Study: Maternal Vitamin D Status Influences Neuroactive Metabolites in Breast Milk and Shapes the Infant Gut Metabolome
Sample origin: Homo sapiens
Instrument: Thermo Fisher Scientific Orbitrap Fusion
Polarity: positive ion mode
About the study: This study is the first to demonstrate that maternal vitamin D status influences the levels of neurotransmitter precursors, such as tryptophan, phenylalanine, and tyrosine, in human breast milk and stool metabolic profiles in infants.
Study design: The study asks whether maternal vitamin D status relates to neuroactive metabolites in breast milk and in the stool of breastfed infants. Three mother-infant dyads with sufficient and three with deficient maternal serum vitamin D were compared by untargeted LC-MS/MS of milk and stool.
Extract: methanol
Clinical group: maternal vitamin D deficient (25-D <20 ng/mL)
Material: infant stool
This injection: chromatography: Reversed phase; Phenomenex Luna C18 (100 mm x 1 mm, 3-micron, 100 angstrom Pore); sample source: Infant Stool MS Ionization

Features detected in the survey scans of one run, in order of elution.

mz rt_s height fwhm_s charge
475.399 1835 1.7e4 11 -
129.055 1835 1.5e4 10 -
639.555 1838 2.1e4 10 -
115.964 1840 2.6e4 36 -
132.102 1840 2.0e4 4 -
160.097 1840 1.9e4 3 -
339.345 1840 1.6e4 7 -
147.931 1840 6.1e4 21 -
146.980 1842 8.7e4 4 -
584.262 1844 4.3e4 8 -
123.964 1846 1.6e4 43 -
112.018 1846 8.2e4 2 -
165.991 1848 4.7e4 24 -
112.018 1848 7.3e4 3 -
367.336 1848 1.9e4 8 -
585.270 1849 6.3e4 8 1
158.154 1849 1.5e4 30 -
146.980 1850 9.6e4 9 -
100.510 1852 4.6e4 2 -
112.018 1853 1.2e5 5 -
100.510 1853 5.3e4 6 -
121.966 1853 3.4e4 59 -
162.076 1855 6.2e4 3 -
112.018 1856 1.0e5 2 -
146.980 1856 7.7e4 2 -
112.018 1857 8.7e4 5 -
167.986 1858 1.7e4 8 -
146.980 1859 8.9e4 5 -
141.983 1862 7.4e4 28 -
400.764 1862 2.7e4 5 2
379.239 1862 2.7e4 6 -
114.091 1862 2.5e4 25 -
343.286 1862 2.3e4 3 2
130.159 1862 1.6e4 19 -
112.018 1863 1.1e5 3 -
100.510 1863 4.6e4 6 -
144.066 1863 2.5e4 4 -
195.123 1863 2.5e4 5 -
113.017 1863 1.8e4 7 -
174.076 1863 1.7e4 10 -
160.097 1863 1.5e4 4 -
146.980 1863 1.0e5 4 -
112.018 1864 1.2e5 4 -
132.102 1864 2.5e4 4 -
146.980 1867 9.3e4 4 -
173.078 1867 2.5e4 31 -
550.628 1867 1.9e4 2 -
144.066 1867 1.8e4 2 -
112.018 1867 1.4e5 3 -
184.986 1867 4.8e4 3 -
111.522 1867 3.1e4 2 -
115.964 1867 2.7e4 38 -
186.981 1867 1.9e4 3 -
401.762 1867 1.9e4 2 -
380.236 1867 1.6e4 4 -
223.988 1867 1.6e4 2 -
158.986 1869 1.6e4 16 -
112.018 1870 7.9e4 3 -
339.345 1870 1.8e4 2 -
409.272 1870 1.6e4 3 -
603.482 1870 6.7e4 6 1
643.587 1870 6.6e4 3 -
547.439 1870 2.2e4 3 1
343.286 1870 2.2e4 3 -
639.556 1870 2.1e4 3 1
433.298 1870 1.5e4 4 -
112.018 1872 9.8e4 5 -
132.102 1872 1.5e4 4 -
184.002 1875 2.3e4 11 -
339.345 1875 1.9e4 10 -
299.139 1875 1.6e4 8 -
111.020 1876 1.3e5 3 -
146.980 1878 8.7e4 3 -
584.262 1879 1.3e5 10 -
207.018 1879 6.5e4 9 -
603.492 1879 5.5e4 8 -
156.991 1879 4.5e4 17 -
583.255 1879 4.2e4 7 -
209.013 1879 2.7e4 8 -
581.239 1879 2.5e4 10 -
184.002 1879 2.3e4 10 -
639.556 1879 1.9e4 7 -
143.981 1879 1.8e4 8 -
591.498 1879 1.6e4 8 -
529.407 1879 1.6e4 7 -
550.628 1879 1.6e4 8 -
543.983 1880 1.6e4 10 -
112.018 1883 1.1e5 11 -
146.980 1888 9.7e4 5 -
112.018 1889 9.2e4 3 -
343.286 1889 1.6e4 4 -
379.239 1890 2.8e4 11 2
400.764 1890 2.2e4 4 -
112.018 1891 6.3e4 3 -
639.556 1893 2.3e4 5 1
550.628 1893 2.0e4 8 1
641.571 1893 1.9e4 3 -
643.587 1895 6.8e4 4 1
547.439 1895 2.3e4 4 -
349.183 1895 2.2e4 11 -
409.272 1895 2.0e4 3 -
146.980 1896 9.1e4 3 -
339.345 1896 2.0e4 10 -
112.018 1898 5.8e4 1 -
100.510 1899 4.2e4 8 -
144.066 1899 2.0e4 5 -
115.964 1899 2.3e4 19 -
141.983 1900 8.0e4 19 -
167.986 1900 1.6e4 11 -
112.018 1901 1.0e5 2 -
100.510 1901 5.2e4 9 -
111.522 1901 2.8e4 3 -
121.966 1901 2.8e4 7 -
132.102 1901 1.9e4 2 -
393.209 1901 1.7e4 4 -
112.018 1903 1.1e5 2 -
146.980 1905 9.2e4 2 -
173.078 1905 2.4e4 37 -
121.966 1907 3.2e4 9 -
139.988 1908 8.2e4 3 -
146.980 1909 8.7e4 26 -
584.262 1909 6.4e4 7 -
639.555 1909 2.4e4 18 1
130.159 1909 1.5e4 8 -
138.017 1909 1.6e4 9 -
585.269 1911 3.6e4 8 -
144.066 1911 1.8e4 6 -
111.522 1912 2.6e4 5 -
369.352 1912 2.6e4 7 -
475.400 1912 1.8e4 6 -
112.018 1914 8.1e4 5 -
605.426 1914 1.6e4 6 -
112.018 1916 5.0e4 3 -
641.478 1918 1.2e5 14 1
535.433 1918 6.0e4 12 1
613.480 1918 5.7e4 16 1
634.540 1918 2.1e4 8 -
144.982 1919 1.1e5 2 -
561.449 1919 8.1e4 12 1
587.464 1919 4.8e4 13 1
639.495 1920 4.6e4 11 -
338.342 1920 9.6e4 10 -
547.439 1920 9.0e4 14 1
531.408 1920 5.3e4 5 -
433.298 1920 2.8e4 10 -
537.535 1920 2.8e4 10 -
636.523 1920 2.7e4 13 1
592.501 1920 2.2e4 10 -
641.571 1920 2.1e4 14 1
529.428 1920 2.1e4 4 1
617.480 1920 2.0e4 9 1
573.454 1920 1.7e4 13 1
615.465 1920 1.6e4 5 -
533.387 1920 1.6e4 11 -
139.988 1921 1.2e5 6 -
114.091 1922 1.6e4 8 -
416.373 1923 8.2e4 13 -
640.499 1923 1.9e4 12 -
608.524 1923 1.6e4 16 -
228.196 1924 2.5e4 27 -
112.018 1924 7.4e4 7 -
100.510 1924 2.2e4 4 -
112.018 1927 5.8e4 1 -
603.482 1928 9.9e4 2 -
338.342 1928 9.4e4 2 -
409.271 1928 5.3e4 4 1
591.498 1928 5.0e4 2 -
423.251 1928 4.4e4 2 1
531.408 1928 4.2e4 2 1
537.535 1928 2.8e4 2 -
417.377 1928 2.1e4 14 -
433.298 1928 1.9e4 3 1
550.628 1928 1.9e4 2 -
167.986 1928 1.8e4 3 -
644.590 1928 1.8e4 2 -
565.566 1928 1.7e4 3 -
129.055 1928 1.7e4 5 -
563.467 1928 1.5e4 3 -
283.263 1929 1.5e4 3 -
111.522 1931 1.5e4 2 -
146.980 1933 8.1e4 2 -
100.510 1933 4.5e4 6 -
184.986 1933 3.4e4 5 -
144.066 1933 2.2e4 3 -
132.102 1933 1.6e4 3 -
550.628 1934 1.8e4 4 -
395.304 1934 1.7e4 7 -
184.002 1935 2.3e4 7 -
603.482 1935 8.9e4 5 -
531.408 1935 3.7e4 6 1
537.535 1935 2.3e4 7 -
639.555 1935 1.8e4 5 1
592.501 1935 1.7e4 6 -
641.571 1935 1.6e4 4 -
184.986 1936 4.2e4 3 -
132.102 1936 1.8e4 3 -
112.018 1937 1.0e5 2 -
114.091 1937 2.2e4 20 -
113.017 1937 1.6e4 6 -
639.555 1945 2.2e4 2 -
146.980 1946 9.3e4 5 -
112.018 1946 8.7e4 5 -
141.983 1947 8.8e4 7 1
100.510 1948 4.0e4 4 -
121.966 1948 3.1e4 20 -
641.478 1948 2.0e4 3 -
112.018 1950 9.6e4 3 -
146.980 1950 9.5e4 4 -
100.510 1950 3.9e4 2 -
547.439 1950 2.9e4 2 -
114.091 1950 1.9e4 5 1
146.980 1953 9.4e4 4 -
162.076 1953 8.8e4 11 -
111.522 1953 3.5e4 2 -
114.091 1953 2.2e4 13 -
113.017 1953 2.0e4 2 -
392.288 1953 2.0e4 4 -
186.981 1953 1.9e4 3 -
132.102 1953 1.5e4 2 -
547.439 1954 2.7e4 4 -
121.966 1957 3.4e4 30 -
391.284 1957 1.0e5 8 1
146.980 1957 9.9e4 4 -
338.342 1957 8.6e4 2 1
643.587 1957 7.7e4 3 1
147.931 1957 5.9e4 68 -
261.131 1957 5.7e4 7 -
217.105 1957 5.4e4 20 -
165.991 1957 5.1e4 18 -
388.342 1957 4.6e4 8 -
156.991 1957 4.4e4 8 -
409.271 1957 4.0e4 6 -
349.183 1957 3.8e4 2 -
591.498 1957 3.2e4 2 -
531.408 1957 3.2e4 2 1
115.964 1957 3.1e4 27 -
537.535 1957 2.6e4 2 1
209.013 1957 2.6e4 7 -
184.002 1957 2.5e4 8 -
613.480 1957 2.0e4 2 -
158.986 1957 1.9e4 7 -
639.556 1957 1.9e4 2 1
202.180 1957 1.9e4 11 -
565.566 1957 1.8e4 2 1
411.797 1957 1.8e4 7 -
550.628 1957 1.8e4 3 1
167.986 1957 1.7e4 28 -
138.017 1957 1.6e4 49 -
413.266 1957 1.5e4 8 1
112.018 1958 6.7e4 3 -
100.510 1960 3.1e4 4 -
596.597 1960 2.0e4 4 -
147.931 1965 6.4e4 23 -
173.078 1965 2.9e4 23 -
416.373 1965 2.8e4 13 1
395.304 1965 1.9e4 9 -
139.988 1966 1.4e5 3 -
112.018 1966 1.2e5 2 -
146.980 1966 9.9e4 3 -
100.510 1966 4.9e4 3 -
184.986 1966 4.3e4 4 -
111.522 1966 2.9e4 3 -
114.091 1966 2.2e4 3 -
144.066 1966 2.1e4 5 -
228.196 1966 1.9e4 11 -
380.237 1966 1.8e4 8 2
255.148 1966 1.6e4 3 2
132.102 1966 1.6e4 4 -
305.157 1966 5.7e4 12 1
537.535 1966 3.6e4 10 -
565.566 1966 2.4e4 4 -
550.628 1966 2.3e4 4 1
613.480 1966 2.2e4 11 -
639.556 1966 2.2e4 10 -
112.018 1967 8.9e4 4 -
603.492 1967 7.4e4 11 -
604.486 1967 4.6e4 11 1
596.597 1967 4.2e4 9 1
591.498 1967 3.8e4 10 -
531.408 1967 3.8e4 5 -
641.571 1967 2.1e4 9 -
129.055 1967 1.8e4 4 -
412.299 1967 1.6e4 2 -
538.539 1967 1.5e4 9 -
146.980 1970 8.1e4 3 -
112.018 1970 9.0e4 2 -
312.326 1971 2.0e4 10 -
114.091 1972 2.1e4 26 -
112.018 1975 8.6e4 3 -
100.510 1976 4.5e4 15 -
113.017 1976 1.6e4 17 -
146.980 1977 9.2e4 7 -
149.931 1977 5.3e4 32 -
138.017 1977 1.7e4 9 -
596.597 1977 1.6e4 2 -
550.628 1977 1.6e4 3 -
203.086 1979 3.2e4 80 -
112.018 1980 8.7e4 4 -
146.980 1980 8.6e4 10 -
132.102 1980 1.7e4 2 -
144.066 1980 1.6e4 3 -
537.535 1982 2.6e4 4 1
531.408 1982 2.4e4 4 -
565.566 1982 2.4e4 3 -
550.629 1982 2.1e4 6 -
112.018 1987 1.1e5 3 -
147.931 1987 4.8e4 5 -
184.986 1987 4.7e4 4 -
186.981 1987 1.9e4 4 -
144.066 1987 1.8e4 4 -
641.571 1989 1.5e4 5 -
112.018 1991 6.7e4 2 -
340.348 1992 5.0e4 2 -
591.498 1992 3.1e4 2 1
537.535 1992 2.6e4 2 -
550.628 1992 2.5e4 2 -
639.556 1992 2.4e4 2 -
613.479 1992 2.2e4 2 1
437.236 1992 1.8e4 4 -
124.087 1996 1.3e5 5 -
393.210 1998 2.0e4 11 -
603.482 1998 6.5e4 6 1
184.986 1998 3.7e4 2 -
100.510 1998 3.5e4 2 -
379.239 1998 3.2e4 3 2
112.018 1999 1.1e5 2 -
644.590 1999 3.3e4 4 -
111.522 1999 3.1e4 1 -
115.964 1999 2.4e4 12 -
411.797 1999 2.4e4 4 -
137.025 1999 1.9e4 11 -
144.066 1999 1.8e4 2 -
186.981 1999 1.8e4 4 -
195.123 1999 1.6e4 2 -
380.237 1999 1.5e4 4 1
112.018 1999 3.0e4 4 -
144.066 2003 1.8e4 2 -
603.483 2007 6.8e4 7 -
643.587 2007 6.7e4 7 1
603.493 2007 5.6e4 4 -
565.566 2007 2.7e4 2 -
531.408 2007 2.4e4 7 1
550.629 2007 2.0e4 2 -
641.572 2007 1.9e4 2 -
613.480 2007 1.6e4 4 -
136.022 2011 1.1e5 3 -
603.483 2011 6.6e4 3 -
565.567 2011 2.1e4 3 -
641.478 2011 1.6e4 5 -
112.018 2014 5.1e4 3 -
547.439 2019 3.8e4 2 1
124.087 2020 1.1e5 11 -
112.018 2020 7.0e4 4 -
100.510 2020 3.3e4 4 -
184.986 2020 3.2e4 4 -
144.066 2020 1.9e4 3 -
132.102 2020 1.6e4 3 -
186.981 2020 1.5e4 3 -
604.486 2021 2.8e4 4 1
136.022 2027 9.2e4 6 -
111.020 2029 7.7e4 4 -
419.316 2029 2.5e4 2 -
392.288 2029 1.5e4 4 -
339.345 2033 7.0e4 6 -
604.486 2033 3.5e4 7 -
411.797 2033 2.1e4 5 -
146.980 2033 3.3e4 6 -
475.400 2033 1.6e4 6 -
547.439 2034 5.0e4 3 1
141.983 2035 6.8e4 6 -
644.590 2035 3.6e4 7 -
433.298 2035 2.0e4 6 -
550.629 2035 1.9e4 8 -
639.556 2035 1.8e4 6 1
641.572 2035 1.7e4 7 1
136.022 2035 1.2e5 6 1
124.087 2035 9.6e4 4 1
112.018 2035 6.0e4 4 -
259.190 2035 4.6e4 7 -
146.980 2035 3.5e4 4 -
100.510 2035 3.1e4 3 -
349.183 2035 2.8e4 7 -
531.408 2035 2.5e4 7 -
184.986 2035 2.4e4 5 -
591.498 2035 2.2e4 9 1
416.374 2035 1.9e4 7 -
409.272 2036 2.3e4 7 1
136.022 2038 1.2e5 4 -
391.284 2038 6.9e4 7 1
643.587 2038 6.9e4 7 -
565.567 2038 2.6e4 5 -
209.013 2038 2.1e4 7 -
613.480 2038 2.0e4 10 -
111.020 2040 1.2e5 4 -
603.483 2040 5.5e4 5 -
643.587 2042 5.8e4 5 -
112.018 2043 5.9e4 3 -
411.797 2043 1.6e4 4 -
111.020 2043 8.9e4 3 -
203.081 2046 8.2e4 173 -
